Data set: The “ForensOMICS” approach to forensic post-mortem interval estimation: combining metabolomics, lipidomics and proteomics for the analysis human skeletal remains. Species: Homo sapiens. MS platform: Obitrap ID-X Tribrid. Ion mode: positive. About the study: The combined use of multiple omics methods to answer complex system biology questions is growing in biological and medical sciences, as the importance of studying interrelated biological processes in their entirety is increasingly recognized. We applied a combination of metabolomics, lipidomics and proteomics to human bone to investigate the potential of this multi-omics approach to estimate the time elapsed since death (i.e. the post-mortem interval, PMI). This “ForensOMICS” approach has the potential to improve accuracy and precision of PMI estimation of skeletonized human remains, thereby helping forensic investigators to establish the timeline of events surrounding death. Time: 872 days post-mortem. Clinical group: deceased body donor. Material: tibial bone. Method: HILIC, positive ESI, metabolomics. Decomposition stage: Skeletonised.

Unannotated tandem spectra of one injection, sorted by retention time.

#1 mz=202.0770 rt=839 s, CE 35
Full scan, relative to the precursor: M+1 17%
202.0769	9999
155.8326	278
95.0051	287
88.1225	312

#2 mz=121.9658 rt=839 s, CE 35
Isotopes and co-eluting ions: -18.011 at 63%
94.0648	9999
93.0568	6678
62.9287	7790
61.9349	3833

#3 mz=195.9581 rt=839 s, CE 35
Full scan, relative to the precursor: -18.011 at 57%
173.4646	5781
173.4571	7948
150.7482	5102
150.2113	5170
147.3802	6161
147.3720	8700
147.3625	6962
147.3529	9999
147.3442	5390
135.7778	5766
134.2993	4819
121.4018	4804
99.6290	5522
87.8744	5341
86.7731	4616
73.0278	5195
72.5672	6611
65.8803	5087

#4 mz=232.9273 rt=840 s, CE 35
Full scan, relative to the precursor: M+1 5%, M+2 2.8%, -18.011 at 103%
203.3191	2656
173.4660	6425
173.4571	9999
111.2438	3078
107.8634	2585
105.9900	2568
105.8269	2788
85.4113	2602
80.6177	2851
73.2876	2622
70.0071	2771
62.6924	2324
59.8627	2287
57.8407	2438

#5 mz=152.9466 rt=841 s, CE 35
130.0163	7309
111.9332	2917
109.1007	3088
107.0002	9999
88.9900	3501
52.9997	4101

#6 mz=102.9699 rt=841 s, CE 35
100.0615	1219
86.0596	9999
82.5373	1150
75.8176	1146
70.5535	1215
66.6774	1083
66.6101	1184
60.8243	1305
56.9646	1980
53.0905	1127

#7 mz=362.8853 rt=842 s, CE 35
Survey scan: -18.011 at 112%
295.3146	8442
259.2843	9486
248.9459	7358
170.8849	8778
95.1191	7968
79.9029	9999
75.9026	7475

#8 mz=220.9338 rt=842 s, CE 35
210.1734	2802
173.4648	3869
173.4574	4834
147.3805	3337
147.3722	3693
147.3613	4682
147.3529	5624
147.3423	3745
90.9762	9999
87.0433	2396
69.8770	2401
59.2749	2296

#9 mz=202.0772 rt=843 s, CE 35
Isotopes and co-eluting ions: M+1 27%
202.0769	9999
127.9412	313
102.0911	474
69.9758	292
65.0533	308

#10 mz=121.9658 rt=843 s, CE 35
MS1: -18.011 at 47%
82.0575	3662
80.0491	9999
79.0537	3434
75.0903	3407
50.0433	3311

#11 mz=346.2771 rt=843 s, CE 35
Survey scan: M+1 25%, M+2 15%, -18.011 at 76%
339.1043	1350
304.2294	9999
286.2180	1567
127.1695	1129
117.0725	3523
93.0362	8915
75.0257	7944
63.9110	1014

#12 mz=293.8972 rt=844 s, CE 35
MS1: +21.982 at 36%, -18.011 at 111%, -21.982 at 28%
225.1637	9154
198.8576	9999
135.0113	9062
74.0594	8583

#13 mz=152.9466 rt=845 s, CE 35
130.0161	7734
107.0003	9818
102.0214	9999
88.9900	4484

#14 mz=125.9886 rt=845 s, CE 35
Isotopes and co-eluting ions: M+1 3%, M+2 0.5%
125.9857	286
120.9803	490
108.0438	207
102.9697	2246
84.9593	9999
81.0331	402
80.0491	239
71.0124	359
56.9645	4948
56.0492	318
53.0383	473

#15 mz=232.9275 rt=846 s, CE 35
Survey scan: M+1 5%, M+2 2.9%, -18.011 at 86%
173.4560	9999
111.8716	4079
108.6853	4462
79.6971	4401
55.3727	3913
53.1422	3635
53.0427	3857

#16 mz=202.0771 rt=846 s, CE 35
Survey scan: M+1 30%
202.0770	9999
155.9126	399
142.1474	354
73.0182	303
68.9462	307
67.9363	370
61.9014	316

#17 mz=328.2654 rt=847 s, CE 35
176.1113	1518
174.9913	1307
158.9532	1712
117.0724	3779
103.1147	1267
98.9836	9999
93.0361	6699
75.0257	5048
60.0338	1277

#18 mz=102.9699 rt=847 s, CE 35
93.1316	1149
89.4756	1021
86.0596	9999
66.6604	985
58.4124	987
56.9645	2531
55.3260	1018
55.2398	942

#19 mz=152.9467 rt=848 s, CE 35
130.0163	9999
108.0437	7421
107.0601	5400
107.0001	6039
102.0214	9154
99.0198	5844
80.0492	6742
67.0578	5351

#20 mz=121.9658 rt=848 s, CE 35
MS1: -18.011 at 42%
105.0692	7106
94.0648	4737
93.0570	9999
82.8965	5026
62.9286	8183
61.9417	3897
61.0762	5080
53.9309	4643

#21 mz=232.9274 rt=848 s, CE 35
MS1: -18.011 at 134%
193.2005	8837
175.9733	8193
108.1403	8930
99.9078	9999
89.9471	8398
56.0137	7392

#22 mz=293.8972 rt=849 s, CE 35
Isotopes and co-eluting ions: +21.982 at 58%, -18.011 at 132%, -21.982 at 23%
173.4606	9999
163.2456	3564
158.9634	4111
157.5370	3650
147.3678	4165
147.3575	8710
147.3470	5551
147.3381	4675
147.3289	3662
113.0656	4624
112.8220	3713
83.1281	3757
72.1329	4751

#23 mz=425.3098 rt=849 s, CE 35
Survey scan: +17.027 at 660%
168.0381	9999
146.0463	9027
125.8501	9066
116.9068	8100

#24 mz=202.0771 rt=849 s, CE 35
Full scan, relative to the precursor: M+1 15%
202.0770	9999
173.4627	712
173.4553	346
149.0598	382
147.3960	384
147.3778	362
147.3697	650
147.3601	936
147.3499	730
147.3418	372
147.3320	373
109.5808	315
77.6512	335

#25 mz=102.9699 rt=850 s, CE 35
99.7601	1102
90.3357	878
86.0596	9999
79.8618	1019
69.0006	994
67.0645	1016
55.8172	1160

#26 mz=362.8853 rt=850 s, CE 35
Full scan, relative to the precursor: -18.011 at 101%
254.1542	7699
140.0051	6811
120.0263	8510
65.0150	9999
62.0205	7065

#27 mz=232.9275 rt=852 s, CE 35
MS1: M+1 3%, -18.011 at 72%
210.0424	9999
180.8123	9760
133.0153	8969
75.9532	7612
61.9035	8891

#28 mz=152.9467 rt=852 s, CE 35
144.0626	3708
130.0164	6049
107.0002	9999
102.0214	7255
88.9900	4589
67.9219	3432

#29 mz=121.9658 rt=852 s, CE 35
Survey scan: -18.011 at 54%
94.0646	9999
93.0568	7144
73.0005	4596
62.9288	9775

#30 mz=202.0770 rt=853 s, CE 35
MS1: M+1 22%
202.0771	9999
183.8026	367
173.4582	2171
151.3401	369
102.0907	573
84.4553	357
62.1662	348

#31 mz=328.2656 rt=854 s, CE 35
304.2299	1465
283.1735	1582
274.9275	1405
163.0902	1371
117.0724	3401
98.9837	9999
93.0361	7494
89.0591	1836
75.0257	2998

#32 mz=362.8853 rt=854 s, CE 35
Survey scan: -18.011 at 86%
263.9258	4946
173.4633	9999
173.4557	5639
164.4166	5019
147.4999	4885
133.7121	4504
132.6053	4426
131.9063	4367
106.7801	4558
90.0313	4362
66.1781	5253
64.4945	4604
64.4635	4787

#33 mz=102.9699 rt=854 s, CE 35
91.7673	1238
86.1699	1133
86.0597	9999
84.3623	1165
82.3645	1219
79.3658	1330
77.3711	1288
72.6164	1159
70.8394	1111
60.7233	1229
59.1750	1235
58.0647	1454
57.3077	1296
51.6795	1423

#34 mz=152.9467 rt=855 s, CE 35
130.0993	3415
130.0163	7607
116.0679	3217
114.1501	4113
108.9400	3686
108.0437	5781
107.0003	9999
102.0215	4851
77.8865	3820
56.0083	3508
50.9523	3366

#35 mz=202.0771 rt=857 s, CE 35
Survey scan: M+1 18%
202.0770	9999
164.1125	306
161.8064	331
83.8766	287

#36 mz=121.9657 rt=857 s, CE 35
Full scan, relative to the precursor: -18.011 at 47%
94.0650	5042
93.0569	8505
80.0491	9999
62.9286	4126

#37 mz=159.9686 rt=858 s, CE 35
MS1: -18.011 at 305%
145.0210	5522
93.0361	8544
92.0521	9999
64.9639	4348

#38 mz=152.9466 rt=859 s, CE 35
142.1067	2812
137.0418	2481
130.8796	2768
130.0162	5820
108.0437	4809
107.0004	6244
103.9044	2832
102.0215	9999

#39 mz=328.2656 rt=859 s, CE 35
137.9130	1437
117.0726	2807
98.9837	9999
93.0361	6469
75.0257	3862
61.8857	1478

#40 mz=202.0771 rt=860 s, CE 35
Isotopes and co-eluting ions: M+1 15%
202.0770	9999
160.9252	354
154.9808	300
125.9104	325
118.9212	423
67.0719	293
